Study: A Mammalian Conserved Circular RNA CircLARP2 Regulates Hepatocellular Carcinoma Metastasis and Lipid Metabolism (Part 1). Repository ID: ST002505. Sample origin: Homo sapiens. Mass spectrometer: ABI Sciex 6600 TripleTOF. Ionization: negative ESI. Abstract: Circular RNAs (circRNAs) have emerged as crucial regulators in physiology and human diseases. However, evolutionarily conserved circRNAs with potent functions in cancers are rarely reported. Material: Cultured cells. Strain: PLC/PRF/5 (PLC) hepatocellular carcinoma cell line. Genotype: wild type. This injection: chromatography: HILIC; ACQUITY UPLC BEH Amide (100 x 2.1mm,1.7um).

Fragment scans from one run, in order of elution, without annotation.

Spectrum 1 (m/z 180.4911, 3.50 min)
large, > 30 %: m/z 72.993 119.051 134.036 135.045
medium, 5–30 %: m/z 74.001 93.036 106.042 107.050 163.041
small, ≤ 5 %: m/z 45.001 105.035 117.034

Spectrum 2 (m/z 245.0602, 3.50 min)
large, > 30 %: m/z 74.027 134.036 135.047
medium, 5–30 %: m/z 72.993 100.009 107.053 117.034 119.047 163.037
small, ≤ 5 %: m/z 42.000 58.031 93.031 96.041 98.026 98.057 106.035 113.066 130.068 181.043 199.073

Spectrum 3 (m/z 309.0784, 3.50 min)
large, > 30 %: m/z 101.007 207.050
medium, 5–30 %: m/z 59.009 59.016 82.026 92.924 151.021 163.043

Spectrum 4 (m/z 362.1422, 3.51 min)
large, > 30 %: m/z 86.018 94.926 99.054 101.006 134.058 144.868 145.032 162.050 176.070 179.945 180.069 192.072 206.054 207.036 207.046 238.947 282.115 300.133 310.167 343.979 344.104 362.145

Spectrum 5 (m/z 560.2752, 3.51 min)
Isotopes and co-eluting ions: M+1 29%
large, > 30 %: m/z 448.302 530.249
medium, 5–30 %: m/z 74.027 181.051 187.107 224.009 274.143 302.137 302.159 317.167 359.156 388.048 448.061 449.278 449.302 457.100 488.244 530.223 531.282 542.279

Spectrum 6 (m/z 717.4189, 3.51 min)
large, > 30 %: m/z 717.427
medium, 5–30 %: m/z 181.057 302.149 354.270 357.223 448.284 448.302 530.256 542.262 560.142 560.255 561.127 561.157 561.267 687.409

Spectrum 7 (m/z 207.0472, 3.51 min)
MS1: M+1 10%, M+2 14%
large, > 30 %: m/z 43.000 101.003 119.046 148.856

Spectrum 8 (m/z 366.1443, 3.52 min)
large, > 30 %: m/z 71.028 74.024 92.927 94.926 119.058 130.084 134.064 163.036 180.052 181.047 207.044 237.069 237.087 248.050 249.058 265.056 278.066 278.080 284.234 306.082 307.056 328.222 330.224 347.978

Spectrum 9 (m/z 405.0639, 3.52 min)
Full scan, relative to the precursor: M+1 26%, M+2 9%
large, > 30 %: m/z 405.066
medium, 5–30 %: m/z 119.051 145.027 163.043 241.015 298.014 371.096
small, ≤ 5 %: m/z 117.034 135.032 140.978 189.040 191.978 197.022 207.048 222.999 242.015 261.122 264.043 360.171 372.087

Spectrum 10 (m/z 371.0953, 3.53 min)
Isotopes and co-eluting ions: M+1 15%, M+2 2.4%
large, > 30 %: m/z 264.046 371.093
medium, 5–30 %: m/z 119.051 207.048
small, ≤ 5 %: m/z 101.005 163.037 247.042

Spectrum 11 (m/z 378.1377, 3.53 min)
large, > 30 %: m/z 264.043 371.093
medium, 5–30 %: m/z 119.051 163.039 181.049 207.048
small, ≤ 5 %: m/z 101.003

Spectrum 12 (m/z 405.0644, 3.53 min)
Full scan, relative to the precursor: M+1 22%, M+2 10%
large, > 30 %: m/z 405.068
medium, 5–30 %: m/z 119.047 145.029 163.043 241.015 298.011 371.090
small, ≤ 5 %: m/z 80.964 94.984 117.035 121.989 135.047 181.051 191.974 192.973 197.022 207.044 207.054 223.007 240.258 242.015 253.146 264.043 281.002 299.024 326.971 363.049 387.069

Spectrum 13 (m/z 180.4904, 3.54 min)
large, > 30 %: m/z 72.994 107.053 119.052 134.041 135.049
medium, 5–30 %: m/z 74.005 93.034 117.038 163.045
small, ≤ 5 %: m/z 45.000 105.038 106.042 133.030

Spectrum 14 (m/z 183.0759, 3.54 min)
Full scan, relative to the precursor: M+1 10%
large, > 30 %: m/z 134.035 135.044
medium, 5–30 %: m/z 72.994 75.001 107.050 119.051 136.047 137.053 163.039
small, ≤ 5 %: m/z 40.020 73.994 76.005 93.030 117.032 120.052 133.023 137.018 137.063

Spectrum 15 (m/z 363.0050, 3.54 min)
large, > 30 %: m/z 137.050 145.031 180.937 180.949 181.043 194.982 207.042 238.940 281.085 317.084 326.981 344.980

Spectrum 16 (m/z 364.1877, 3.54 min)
large, > 30 %: m/z 130.088 207.044 334.173
medium, 5–30 %: m/z 143.123 156.935 164.064 197.123 284.239

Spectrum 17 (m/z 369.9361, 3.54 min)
large, > 30 %: m/z 119.049 206.052 263.046
medium, 5–30 %: m/z 100.011 163.039 207.044 264.050
small, ≤ 5 %: m/z 246.056

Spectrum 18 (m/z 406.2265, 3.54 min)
large, > 30 %: m/z 263.044 370.095
medium, 5–30 %: m/z 80.965 100.013 119.054 120.055 145.029 146.032 163.037 164.044 206.050 237.216 241.015 242.028 280.266 324.245 362.244 370.987 371.079 406.232
small, ≤ 5 %: m/z 86.026 87.970 118.036 121.992 135.029 140.971 140.986 146.022

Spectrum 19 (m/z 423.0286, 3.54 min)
large, > 30 %: m/z 163.037 181.049 206.054 237.227 263.044 280.263 324.248 363.095 370.081 370.103 387.047 406.056 406.079 406.226
medium, 5–30 %: m/z 101.033 119.047 127.052 145.027 181.057 207.048 223.005 238.230 299.009 326.981 359.049 371.093

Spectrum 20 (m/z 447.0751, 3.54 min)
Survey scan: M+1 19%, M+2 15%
large, > 30 %: m/z 145.031 387.050
medium, 5–30 %: m/z 59.013 142.975 197.968 223.005 281.012 359.052 369.030 371.096 388.046
small, ≤ 5 %: m/z 117.029 146.022 163.036 237.013 241.006 241.028 247.071 250.966 262.994 280.993 291.057 291.076 315.061 326.976 345.278 363.097 385.834

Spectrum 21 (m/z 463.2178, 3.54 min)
large, > 30 %: m/z 89.970 140.973 142.975 144.968 193.975 195.978 197.968 246.978 248.980 301.983 387.047 417.185 433.199 447.065
medium, 5–30 %: m/z 87.971 115.046 123.946 125.942 130.084 145.029 207.046 241.012 250.969 281.012 301.158 303.981 370.103 445.201

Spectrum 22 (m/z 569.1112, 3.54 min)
large, > 30 %: m/z 142.973 181.053 301.981 409.981 505.106 505.129 549.109 549.129 569.117
medium, 5–30 %: m/z 140.973 193.973 195.969 197.970 207.044 246.984 248.974 249.972 303.969 354.974 355.978 358.975 369.071 372.092 387.047 405.054 407.975 460.981 463.186

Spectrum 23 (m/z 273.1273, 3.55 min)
large, > 30 %: m/z 88.040 119.054 136.074
medium, 5–30 %: m/z 70.033 71.017 72.005 74.027 82.028 93.034 94.925 106.041 107.050 130.085 134.058 143.111 146.046 163.030 164.076 180.065 185.133 206.070 252.085

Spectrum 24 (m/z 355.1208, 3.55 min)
large, > 30 %: m/z 70.947 87.971 89.968 111.059 125.070 140.974 142.975 163.045 181.051 183.156 207.048 234.158 235.150 237.156 252.163 284.161 296.156 296.171 355.125
medium, 5–30 %: m/z 74.022 101.002 106.922 110.049 123.956 135.050 152.107 167.034 181.038

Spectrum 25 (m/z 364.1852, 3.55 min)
large, > 30 %: m/z 66.029 73.039 92.923 130.087 163.038 164.069 172.104 181.051 181.939 186.123 187.077 203.088 207.042 216.137 223.070 226.082 233.088 233.161 241.089 242.187 249.047 253.077 274.078 277.155 318.071 318.086 319.059 328.189

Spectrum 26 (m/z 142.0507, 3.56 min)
large, > 30 %: m/z 57.040

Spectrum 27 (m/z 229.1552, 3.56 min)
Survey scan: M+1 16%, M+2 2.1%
large, > 30 %: m/z 68.048 79.960 116.071 130.084 185.167 208.068
medium, 5–30 %: m/z 46.994 74.022 78.956 84.048 94.925 115.086 143.056 143.125 151.072 208.080

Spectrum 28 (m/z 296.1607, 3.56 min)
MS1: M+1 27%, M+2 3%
large, > 30 %: m/z 42.998 88.042 114.028 115.046 119.047 129.108 130.082 135.037 141.106 147.041 164.065 177.100 180.054 186.036 207.048 293.071 293.081

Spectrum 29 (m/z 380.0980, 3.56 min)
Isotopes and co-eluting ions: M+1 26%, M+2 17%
large, > 30 %: m/z 207.046 252.177 380.098
medium, 5–30 %: m/z 43.004 74.027 101.007 111.059 125.070 163.036 183.148 195.145 216.052 223.142 234.156 235.143 273.044 284.158 296.161
small, ≤ 5 %: m/z 42.003 101.013 110.046 119.044 123.051 128.107 140.974 143.042 152.110 154.037

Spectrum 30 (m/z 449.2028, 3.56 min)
large, > 30 %: m/z 115.049 207.046 228.104 380.104 419.188
medium, 5–30 %: m/z 74.022 85.039 115.039 127.052 130.085 148.046 160.067 181.045 184.115 196.108 214.117 235.143 252.177 284.170 333.197 362.102 375.208 380.079 387.202 389.173 405.173 413.249 431.174

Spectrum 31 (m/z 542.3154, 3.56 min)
large, > 30 %: m/z 498.280
medium, 5–30 %: m/z 142.972 186.082 248.974 419.188 499.294
small, ≤ 5 %: m/z 144.868 168.080 190.048 193.981 228.110 296.166 328.222 354.977 406.101 407.093 407.992 422.099 499.319

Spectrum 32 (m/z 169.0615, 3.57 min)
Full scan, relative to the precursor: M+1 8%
large, > 30 %: m/z 41.998 56.049 68.046 68.053 81.951 88.045 109.040

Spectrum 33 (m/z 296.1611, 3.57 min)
large, > 30 %: m/z 42.001 58.034 74.006 88.037 91.055 97.043 114.034 115.042 115.057 128.037 129.100 135.027 135.034 147.046 163.043 164.069 177.100 180.067 186.033 231.044 234.164 235.148 252.087

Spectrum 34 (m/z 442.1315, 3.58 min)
large, > 30 %: m/z 181.051
medium, 5–30 %: m/z 163.041 442.135
small, ≤ 5 %: m/z 135.045 182.049 242.120 292.096 398.133

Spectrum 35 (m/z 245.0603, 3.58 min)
large, > 30 %: m/z 79.957 208.060
medium, 5–30 %: m/z 41.998 58.029 74.022 80.967 84.044 87.006 88.042 96.960 100.006 109.038 116.015 121.066 152.067

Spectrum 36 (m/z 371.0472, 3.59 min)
large, > 30 %: m/z 135.032 207.044 264.039
medium, 5–30 %: m/z 42.002 43.002 73.043 92.018 101.006 118.070 119.046 120.975 145.042 146.058 146.862 147.044 161.045 163.032 163.046 164.064 164.076 173.057 191.043 201.039 231.050 247.046 249.069 275.058 335.031

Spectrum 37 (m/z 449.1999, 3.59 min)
large, > 30 %: m/z 88.037 228.095 242.117 419.197 419.226
medium, 5–30 %: m/z 72.991 74.023 87.055 87.063 115.048 127.053 135.027 145.068 146.060 168.994 172.093 172.108 184.104 196.098 201.122 207.040 214.117 221.092 228.108 240.080 242.133 258.922 430.944

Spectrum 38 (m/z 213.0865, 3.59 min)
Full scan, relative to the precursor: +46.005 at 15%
large, > 30 %: m/z 45.001 78.956 78.964 110.985
medium, 5–30 %: m/z 41.998 79.958 94.928 137.004

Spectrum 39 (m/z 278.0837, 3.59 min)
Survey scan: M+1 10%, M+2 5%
large, > 30 %: m/z 114.037
medium, 5–30 %: m/z 43.000 109.040 110.023 119.050 127.049 144.870 146.865 154.035 223.957 259.920
small, ≤ 5 %: m/z 41.998 59.014 61.011 73.007 100.023 102.988 109.048 111.049 112.037 113.034 116.069 120.978 128.051 172.054 204.082 232.079 259.934

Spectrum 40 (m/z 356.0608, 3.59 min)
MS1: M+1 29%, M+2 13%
large, > 30 %: m/z 120.981 232.006
medium, 5–30 %: m/z 43.001 74.027 145.030 182.056 187.998 207.011 207.021 208.070 222.999 230.062 232.081 258.920 260.072 284.916 294.044 301.917 301.932 302.924 302.934 312.050 320.038 338.057
small, ≤ 5 %: m/z 42.002 87.060 92.923 94.976

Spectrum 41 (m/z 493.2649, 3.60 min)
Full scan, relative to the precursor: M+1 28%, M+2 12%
large, > 30 %: m/z 130.093 232.004 258.113 463.246 493.261
medium, 5–30 %: m/z 103.053 120.972 134.033 135.029 145.020 181.053 225.047 243.174 248.103 256.130 258.920 266.118 275.131 285.023 293.069 294.037 301.090 301.920 312.050 338.055 339.982 344.158 475.909

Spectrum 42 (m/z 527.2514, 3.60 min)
large, > 30 %: m/z 180.067 497.233 527.244
medium, 5–30 %: m/z 129.108 135.032 186.052 186.124 216.060 258.106 266.118 266.132 267.070 316.159 327.133 328.166 346.171 453.257 463.261 491.871 493.274 498.223 509.245
small, ≤ 5 %: m/z 128.028 191.080 198.051 208.062 252.092 267.084

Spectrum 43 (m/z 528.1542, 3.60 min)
large, > 30 %: m/z 180.069 267.119 392.108 392.133 497.239 498.248 528.151
medium, 5–30 %: m/z 129.101 134.059 135.027 181.064 186.052 186.121 187.125 216.062 217.073 260.072 266.109 267.073 316.164 329.172 454.266 484.318 491.858 492.871 509.876 510.102 510.241

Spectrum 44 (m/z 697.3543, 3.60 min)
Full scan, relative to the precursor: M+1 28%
large, > 30 %: m/z 564.243 697.358
medium, 5–30 %: m/z 115.042 241.012 260.069 260.076 319.107 565.242 581.296
small, ≤ 5 %: m/z 115.048 116.067 126.012 127.050 189.065 257.091 320.109 329.149 336.120 382.048 419.251 447.139 447.166 520.276 522.252 528.245 565.191 599.310 695.126

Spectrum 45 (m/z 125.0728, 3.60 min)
large, > 30 %: m/z 79.958
medium, 5–30 %: m/z 81.957

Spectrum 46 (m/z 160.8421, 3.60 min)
large, > 30 %: m/z 99.926 116.926
medium, 5–30 %: m/z 42.999 59.019 65.997 118.919 120.008 123.904 125.892 142.921 160.842

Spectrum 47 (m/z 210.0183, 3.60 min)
large, > 30 %: m/z 78.958
medium, 5–30 %: m/z 81.032 81.951 123.039 135.976 152.994
small, ≤ 5 %: m/z 42.000 66.032 79.955 79.962 81.037 96.965 102.052 116.924 135.987 138.035

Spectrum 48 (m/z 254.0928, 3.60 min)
large, > 30 %: m/z 78.984
medium, 5–30 %: m/z 42.003 42.999 63.962 74.023 88.041 89.044 90.042 93.000 107.053 119.052 121.058 136.073 138.085 180.067 197.972 199.952
small, ≤ 5 %: m/z 43.017 44.017 70.026 88.049 91.055 98.052 106.039 109.040 131.063 134.061 135.062

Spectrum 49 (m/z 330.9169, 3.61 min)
large, > 30 %: m/z 258.924
medium, 5–30 %: m/z 74.024 94.926 232.921 236.146 253.170
small, ≤ 5 %: m/z 41.998 43.002 75.028 85.039 91.057 101.069 111.058 125.069 126.073 130.088 143.115 183.146 184.155 185.135 196.153 198.954 214.915 235.163 240.910 284.165 285.161 297.165

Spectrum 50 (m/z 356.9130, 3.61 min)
large, > 30 %: m/z 43.004 92.931 116.074 258.922 282.961 284.921 302.926
medium, 5–30 %: m/z 42.001 59.011 130.088 146.869 150.881 197.087 198.952 216.056 233.011 256.193 256.207 258.895 295.040 300.966 339.003 339.040

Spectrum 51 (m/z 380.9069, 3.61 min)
large, > 30 %: m/z 43.000 318.888 362.891
medium, 5–30 %: m/z 144.870 146.855 146.865 146.872 164.067 169.092 172.108 186.123 207.046 260.911 274.874 285.026 318.848 319.895 334.175
